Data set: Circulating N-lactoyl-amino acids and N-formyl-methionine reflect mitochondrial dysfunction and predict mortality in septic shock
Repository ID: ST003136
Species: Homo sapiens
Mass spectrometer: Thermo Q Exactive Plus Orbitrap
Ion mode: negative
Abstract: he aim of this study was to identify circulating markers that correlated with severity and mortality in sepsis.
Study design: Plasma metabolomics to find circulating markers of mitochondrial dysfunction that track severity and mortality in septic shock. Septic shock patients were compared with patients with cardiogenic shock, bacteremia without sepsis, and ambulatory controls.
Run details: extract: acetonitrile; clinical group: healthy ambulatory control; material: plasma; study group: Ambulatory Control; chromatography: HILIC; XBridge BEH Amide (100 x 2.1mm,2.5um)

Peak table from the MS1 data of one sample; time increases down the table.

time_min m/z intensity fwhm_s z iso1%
3.20 110.025 3.4e5 9 - -
3.20 281.020 2.2e5 9 - -
3.20 284.775 2.2e5 11 - -
3.20 281.023 2.0e5 6 - -
3.20 144.045 1.9e5 8 - -
3.20 282.033 1.8e5 9 - -
3.20 273.075 1.8e5 8 - -
3.20 212.839 1.5e5 12 - -
3.20 309.102 1.3e5 8 - -
3.20 293.998 1.2e5 9 - -
3.20 152.035 1.1e5 12 - -
3.20 140.035 9.7e4 9 - -
3.20 361.151 9.4e4 14 - -
3.20 236.057 9.3e4 11 - -
3.20 281.057 9.3e4 6 - -
3.20 281.115 9.1e4 6 - -
3.20 244.059 8.5e4 8 - -
3.20 358.137 8.3e4 6 - -
3.20 202.072 7.8e4 8 - -
3.20 275.072 7.6e4 7 - -
3.20 70.261 7.1e4 8 - -
3.20 194.906 6.7e4 14 - -
3.20 102.038 6.6e4 119 - -
3.20 118.970 6.5e4 12 - -
3.20 356.140 6.4e4 7 - -
3.20 495.117 5.4e4 5 - -
3.20 460.648 5.3e4 9 - -
3.20 134.074 5.2e4 6 - -
3.20 160.040 4.8e4 15 - -
3.20 132.030 4.6e4 11 - -
3.22 213.017 3.7e5 15 - -
3.22 197.032 3.1e5 11 - -
3.22 98.967 3.0e5 13 - -
3.22 135.895 2.5e5 18 - -
3.22 170.997 1.9e5 11 - -
3.22 115.004 1.3e5 17 - -
3.22 112.023 1.2e5 7 - -
3.22 344.730 1.2e5 8 - -
3.22 175.025 1.2e5 14 - -
3.22 281.193 1.1e5 8 - -
